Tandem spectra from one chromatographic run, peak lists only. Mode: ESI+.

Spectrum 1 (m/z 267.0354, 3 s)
strong (>30%): 73.047 91.058 229.001
medium (5-30%): 211.027 225.043 227.022 247.013 251.005 252.983 265.019 267.035
weak (<5%): 59.032 61.011 75.027 114.073 192.983 210.991 223.027 240.947 248.989 250.971 254.963

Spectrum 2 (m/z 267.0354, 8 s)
strong (>30%): 73.047 91.058 229.002
medium (5-30%): 211.026 227.022 247.012 251.004 252.983 265.020 267.035
weak (<5%): 61.011 75.027 93.037 114.074 192.982 210.991 223.027 225.042 240.947 248.988 250.970 253.955

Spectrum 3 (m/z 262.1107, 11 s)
strong (>30%): 73.047 91.058 239.095
medium (5-30%): 221.083

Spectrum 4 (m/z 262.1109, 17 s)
strong (>30%): 73.047 91.058 239.095
medium (5-30%): 221.084

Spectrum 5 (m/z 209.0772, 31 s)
strong (>30%): 158.066 176.077 186.061
medium (5-30%): 140.055 162.994 168.051 204.072 209.078
weak (<5%): 181.083 186.010

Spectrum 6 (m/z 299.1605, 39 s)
strong (>30%): 164.921 299.164
medium (5-30%): 80.949 255.097 284.137
weak (<5%): 70.066 82.945 107.144 128.071 138.055 180.893 224.115 225.124 239.142 253.118 281.151 282.993

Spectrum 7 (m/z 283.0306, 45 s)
strong (>30%): 268.978
medium (5-30%): 89.060 267.000

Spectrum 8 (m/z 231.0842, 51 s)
strong (>30%): 231.084
medium (5-30%): 72.081 98.061 107.049 183.110 185.095 199.077 203.109 214.123 224.895

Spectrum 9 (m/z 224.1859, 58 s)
strong (>30%): 70.065 71.884 74.097 108.081 136.076 150.055 155.974 158.976 164.070 164.106 165.102 166.086 176.072 177.956 178.072 178.087 190.985 192.964 200.968 206.080 206.118 206.153

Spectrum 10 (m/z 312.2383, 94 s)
strong (>30%): 74.097
medium (5-30%): 57.071 180.088
weak (<5%): 60.056 70.066 71.073 84.081 89.060 95.049 110.060 124.076 136.076 138.091 166.084 194.103 204.103 220.098 238.109 238.143 252.160 294.138 294.173

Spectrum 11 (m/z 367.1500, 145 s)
strong (>30%): 74.097 349.138 367.146
medium (5-30%): 109.065 123.081 133.065 145.101 161.095 171.080 173.060 173.096 187.076 189.091 197.096 201.090 215.069 215.106 229.086 257.118 317.112 331.122 349.095

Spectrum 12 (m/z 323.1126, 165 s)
strong (>30%): 72.081 84.081 131.086 133.101 145.102 147.080 159.080 173.096 175.076 185.096 189.090 203.068 217.084 231.103 259.099 273.123 277.112 287.135 291.133 305.110 305.149 305.189

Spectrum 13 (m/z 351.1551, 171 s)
strong (>30%): 319.128 333.145 351.153
medium (5-30%): 74.097 143.086 157.101 159.080 173.096 185.096 189.090 199.112 201.091 213.090 217.085 227.107 245.081 259.099 273.119 287.093 287.126 291.130 333.101

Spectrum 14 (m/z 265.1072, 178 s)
strong (>30%): 105.070 119.086 131.086 135.081 145.065 145.101 147.080 149.096 159.080 161.095 163.075 173.096 175.111 176.107 177.090 187.075 191.069 191.106 201.091 205.083 219.102 247.101

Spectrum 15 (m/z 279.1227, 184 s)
strong (>30%): 105.070 119.086 131.086 133.102 145.101 147.081 159.080 159.117 161.096 163.075 173.096 177.091 187.076 187.111 188.107 191.069 191.106 201.089 215.106 219.098 233.116 261.118

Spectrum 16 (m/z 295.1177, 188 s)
strong (>30%): 109.065 119.086 124.076 131.086 135.080 147.081 159.081 161.096 163.075 175.075 175.112 179.070 189.091 203.069 203.106 217.085 231.101 235.107 249.115 250.108 263.103 277.113

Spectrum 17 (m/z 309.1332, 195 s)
strong (>30%): 105.070 119.086 143.086 147.080 157.101 159.080 161.060 161.095 173.096 175.076 175.112 189.091 203.070 203.105 217.085 217.121 231.099 235.018 245.117 277.118 277.156 291.130

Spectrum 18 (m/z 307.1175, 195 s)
strong (>30%): 119.086 131.085 140.071 143.086 145.101 157.101 159.080 161.096 173.096 187.075 187.111 201.091 205.084 215.068 215.106 219.103 229.085 243.103 247.100 261.115 275.102 289.113

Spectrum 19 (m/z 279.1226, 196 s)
strong (>30%): 72.081 119.086 120.081 145.065 145.101 147.080 159.080 163.075 173.096 177.091 180.102 187.075 187.112 191.069 191.106 201.090 205.084 215.106 219.099 233.115 234.112 261.116

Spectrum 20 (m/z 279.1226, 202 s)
strong (>30%): 105.070 119.086 131.086 145.101 149.096 159.080 161.096 163.075 173.096 177.091 187.075 187.111 191.069 191.105 201.091 205.083 215.106 219.063 219.098 233.079 233.115 261.116

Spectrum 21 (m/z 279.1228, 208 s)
strong (>30%): 105.070 119.086 131.086 145.065 145.101 147.080 159.081 161.096 173.096 177.090 187.075 187.112 191.106 201.090 205.084 205.120 215.106 219.063 219.099 233.077 233.116 261.116

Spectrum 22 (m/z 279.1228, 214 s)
strong (>30%): 119.086 131.086 145.101 147.080 159.080 159.117 161.096 173.096 177.090 187.075 187.112 191.070 191.106 201.090 205.084 205.120 215.106 219.064 219.099 233.078 233.116 261.116

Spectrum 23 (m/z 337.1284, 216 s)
strong (>30%): 147.081 157.101 159.080 159.117 161.096 173.096 175.075 175.112 185.096 187.112 189.091 199.111 203.106 213.091 217.085 231.101 245.120 259.099 273.113 291.127 319.120 337.133

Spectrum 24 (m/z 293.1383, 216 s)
strong (>30%): 72.081 109.065 119.086 131.086 145.102 159.081 159.117 161.096 163.075 173.096 187.075 187.112 201.091 205.085 215.069 215.106 219.100 229.123 233.078 233.115 247.095 275.133

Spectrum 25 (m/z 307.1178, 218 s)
strong (>30%): 131.086 143.085 145.102 157.101 159.081 159.117 161.096 173.096 187.075 187.112 191.106 201.091 201.126 215.107 219.098 229.085 243.101 247.099 261.114 275.038 275.102 289.111

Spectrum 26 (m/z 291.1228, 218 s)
strong (>30%): 124.076 143.086 145.101 152.071 157.101 159.080 161.096 171.117 173.096 175.075 175.112 185.096 189.090 199.075 199.112 203.106 213.091 217.083 227.105 231.102 245.118 246.112

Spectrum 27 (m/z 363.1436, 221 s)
strong (>30%): 74.097 143.085 157.101 159.081 185.096 201.091 211.112 213.127 215.106 225.091 229.122 239.107 243.103 253.123 257.080 257.118 271.103 271.134 285.113 299.131 303.126 317.141

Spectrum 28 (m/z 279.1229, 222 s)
strong (>30%): 145.101 159.080 173.096 219.100 233.116 279.123
medium (5-30%): 119.086 131.086 159.117 161.097 163.075 175.075 177.091 187.073 187.112 191.070 191.106 201.090 205.084 215.106 219.064 261.113

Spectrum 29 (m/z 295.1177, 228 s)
strong (>30%): 105.070 119.086 121.065 133.101 135.080 143.085 145.101 147.080 159.117 161.061 161.096 175.075 175.112 189.091 203.106 207.100 217.084 231.101 235.095 249.110 277.108 295.116

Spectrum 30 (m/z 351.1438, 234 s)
strong (>30%): 83.050 157.101 159.080 161.097 173.096 185.096 189.091 199.112 213.091 213.127 217.122 227.107 231.100 245.117 259.134 273.117 287.129 291.128 301.117 305.142 319.128 351.148

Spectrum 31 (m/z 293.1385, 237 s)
strong (>30%): 119.086 131.086 145.102 159.081 159.117 161.096 173.096 177.091 187.075 187.112 201.091 205.085 215.070 215.106 219.100 229.122 233.078 233.115 247.097 247.131 248.128 275.127

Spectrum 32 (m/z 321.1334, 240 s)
strong (>30%): 119.086 145.101 151.075 157.101 159.080 159.117 169.101 173.096 187.076 187.112 189.091 201.091 201.127 215.106 229.085 229.123 243.101 257.117 261.115 275.129 303.125 321.137

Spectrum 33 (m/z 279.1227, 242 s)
strong (>30%): 105.070 119.086 131.086 145.065 145.101 147.081 159.080 159.116 161.096 173.096 177.091 187.075 187.111 191.107 201.091 205.084 205.121 215.107 219.102 233.117 261.114 279.125

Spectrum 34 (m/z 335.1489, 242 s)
strong (>30%): 89.060 105.070 157.101 159.080 161.096 171.117 173.097 187.075 187.111 201.091 211.112 215.106 229.085 229.122 243.102 243.139 257.118 275.211 289.144 303.132 317.141 335.152

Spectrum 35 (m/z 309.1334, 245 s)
strong (>30%): 109.065 119.086 133.101 143.086 145.101 147.080 157.101 159.080 161.096 173.096 175.075 175.112 185.096 189.091 203.070 203.106 217.085 217.122 231.101 245.118 263.130 291.125

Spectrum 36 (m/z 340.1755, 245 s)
strong (>30%): 74.024 74.097 80.050 95.086 119.086 133.102 161.096 175.112 202.122 203.107 230.117 234.149 262.144 276.125 294.170 340.180
medium (5-30%): 147.081 147.117 166.086 179.107 207.139 308.150

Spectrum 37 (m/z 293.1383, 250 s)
strong (>30%): 119.086 145.101 147.080 159.080 159.117 161.096 173.096 187.075 187.112 201.091 201.126 205.085 215.070 215.106 229.122 230.118 233.078 233.116 247.143 261.085 275.130 276.123

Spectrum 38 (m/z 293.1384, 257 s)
strong (>30%): 131.086 133.101 135.080 145.065 145.101 159.080 159.117 161.096 173.060 173.096 187.076 187.111 201.091 205.085 205.121 215.106 219.101 229.122 233.080 233.115 247.132 275.133

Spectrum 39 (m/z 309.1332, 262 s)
strong (>30%): 105.071 133.101 143.086 145.101 147.081 157.101 159.080 161.096 175.075 175.112 185.096 189.091 203.070 203.106 217.086 217.122 231.101 245.118 249.114 263.130 291.125 309.136

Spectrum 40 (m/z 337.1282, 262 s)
strong (>30%): 109.065 119.086 145.101 157.101 161.096 171.117 173.096 175.112 185.096 187.112 189.091 199.112 203.107 213.091 217.086 217.121 231.101 245.118 259.097 273.112 291.123 337.124

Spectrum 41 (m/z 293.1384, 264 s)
strong (>30%): 119.086 131.086 135.080 145.101 159.081 159.117 161.096 173.096 187.075 187.112 191.106 201.091 205.121 215.107 219.100 229.122 233.079 233.116 247.097 247.132 275.130 293.143

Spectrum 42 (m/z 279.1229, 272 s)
strong (>30%): 105.070 119.086 131.086 135.081 145.065 145.101 147.080 159.081 159.117 173.096 177.091 187.075 187.112 191.107 201.091 205.085 205.122 215.107 219.101 233.117 261.113 279.126

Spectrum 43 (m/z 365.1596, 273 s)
strong (>30%): 107.086 109.065 147.081 157.101 171.117 173.096 185.096 189.091 199.112 213.092 213.127 215.107 227.107 229.124 231.100 241.122 245.116 259.133 287.128 301.143 305.059 319.155

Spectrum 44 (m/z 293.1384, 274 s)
strong (>30%): 119.086 120.081 131.086 145.101 159.080 159.117 161.096 173.096 187.075 187.112 201.091 201.127 205.086 205.122 215.106 219.100 229.123 233.079 233.118 247.132 275.128 293.140

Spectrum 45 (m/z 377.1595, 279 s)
strong (>30%): 74.097 97.065 183.116 197.097 201.091 211.111 215.106 225.128 239.106 243.104 243.136 253.122 257.117 285.112 285.148 299.128 313.143 317.140 377.164
medium (5-30%): 157.101 199.111 271.129

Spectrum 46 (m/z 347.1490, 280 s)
strong (>30%): 83.050 93.070 119.086 145.101 157.101 159.081 159.117 171.117 173.096 185.096 199.112 213.091 213.126 227.106 241.084 241.122 255.137 269.117 287.129 301.143 329.139 347.152

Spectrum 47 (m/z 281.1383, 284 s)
strong (>30%): 105.070 109.065 119.086 133.065 133.101 135.080 147.081 147.117 149.096 161.060 161.096 175.075 175.112 189.091 193.085 203.071 203.107 217.122 221.116 235.132 263.128 281.142

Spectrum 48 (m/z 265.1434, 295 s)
strong (>30%): 119.086 124.076 131.086 135.080 145.065 145.101 149.096 159.081 159.117 161.096 163.075 173.096 177.091 187.075 187.112 191.106 205.085 205.121 219.100 219.137 247.132 265.146

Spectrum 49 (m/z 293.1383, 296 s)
strong (>30%): 119.086 131.086 145.101 159.081 159.117 161.096 173.096 177.091 187.076 187.112 191.107 201.091 201.127 205.085 205.121 215.106 219.101 229.122 233.079 233.117 247.132 293.139

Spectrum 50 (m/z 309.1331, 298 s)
strong (>30%): 107.086 109.065 119.086 135.080 145.102 147.081 157.101 159.081 159.117 161.096 175.076 175.112 185.096 189.091 203.106 217.085 217.122 231.101 245.117 249.112 263.128 309.132

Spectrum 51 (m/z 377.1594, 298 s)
strong (>30%): 74.097 107.086 119.086 157.101 171.117 185.095 197.097 201.091 211.111 213.091 225.128 229.122 243.138 253.123 257.117 271.102 271.133 299.129 313.143 317.230 359.232 377.164

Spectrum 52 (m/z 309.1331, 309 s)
strong (>30%): 81.070 109.065 119.086 133.101 135.080 143.085 145.101 147.080 157.101 159.080 161.096 175.075 175.112 185.096 189.091 203.107 217.085 217.122 231.101 245.118 249.113 309.131

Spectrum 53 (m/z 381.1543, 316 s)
strong (>30%): 381.149
medium (5-30%): 74.097 109.065 121.065 145.101 157.101 161.096 171.117 173.096 175.076 189.091 199.112 201.092 201.128 215.106 229.123 243.100 257.115 275.126 285.110 303.121 317.137

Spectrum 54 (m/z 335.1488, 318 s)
strong (>30%): 105.070 119.086 145.101 157.101 159.117 161.096 173.096 183.117 187.112 201.091 201.127 211.112 215.107 229.122 243.102 243.137 257.117 271.132 275.128 289.143 317.138 335.147

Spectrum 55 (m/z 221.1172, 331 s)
strong (>30%): 105.070 119.086 133.065 133.101 147.081 147.117 161.060 161.096 175.112 221.116
medium (5-30%): 83.086 107.086 121.101 131.086 137.060 161.132 175.075 179.107 189.090 193.086 193.121 203.106

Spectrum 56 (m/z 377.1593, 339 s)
strong (>30%): 74.097 109.065 143.086 157.101 171.116 173.096 183.117 199.112 201.091 211.112 225.128 229.122 239.108 243.138 253.122 257.116 271.132 285.148 299.127 313.143 359.146 377.157

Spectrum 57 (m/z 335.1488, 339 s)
strong (>30%): 107.086 131.086 145.101 157.101 159.081 159.117 171.117 173.096 183.117 187.112 201.091 211.113 215.106 229.085 229.122 243.102 243.138 257.118 271.133 275.128 289.143 335.148

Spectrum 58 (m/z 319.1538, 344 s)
strong (>30%): 143.086 145.101 157.101 159.117 171.081 171.117 173.096 185.096 185.132 199.076 199.112 213.092 213.128 217.122 227.106 231.138 241.122 255.138 259.132 273.148 301.143 319.153

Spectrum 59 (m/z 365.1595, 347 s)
strong (>30%): 109.065 119.086 123.081 135.080 157.101 159.080 171.117 173.096 185.096 199.112 213.091 213.127 215.107 217.122 227.107 241.123 245.118 259.134 273.112 287.128 301.144 365.157

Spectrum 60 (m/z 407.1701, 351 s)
strong (>30%): 74.097 109.065 119.086 133.101 135.081 145.101 157.101 159.080 173.097 199.112 217.919 227.107 241.122 269.117 283.132 301.143 315.127 329.138 407.168
medium (5-30%): 83.049 107.086 287.129

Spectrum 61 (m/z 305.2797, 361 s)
strong (>30%): 74.097 107.086 109.065 143.085 145.101 157.101 159.117 171.117 185.096 185.133 189.091 199.112 203.107 211.148 213.127 227.107 231.102 245.117 245.152 259.133 287.164 287.200

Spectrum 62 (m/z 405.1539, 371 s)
strong (>30%): 69.071 74.097 98.097 405.153
medium (5-30%): 107.086 123.081 135.080 145.101 157.102 163.075 185.096 197.097 211.112 225.128 239.107 263.019 267.138 271.133 281.117 285.150 319.080 387.136

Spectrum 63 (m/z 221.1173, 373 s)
strong (>30%): 105.070 119.086 133.101 147.081 147.117 161.060 161.096 175.112 221.116
medium (5-30%): 91.054 93.070 133.065 135.080 137.060 149.096 161.132 175.076 175.148 179.106 189.091 193.121 203.106

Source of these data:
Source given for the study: environmental samples
Instrument: Q Exactive HF
Preparation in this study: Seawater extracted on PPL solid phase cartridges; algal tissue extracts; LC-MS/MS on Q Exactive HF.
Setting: kelp forest site 1
Water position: Benthos
Extract: PPL solid phase extraction
Material: seawater dissolved organic matter
Project: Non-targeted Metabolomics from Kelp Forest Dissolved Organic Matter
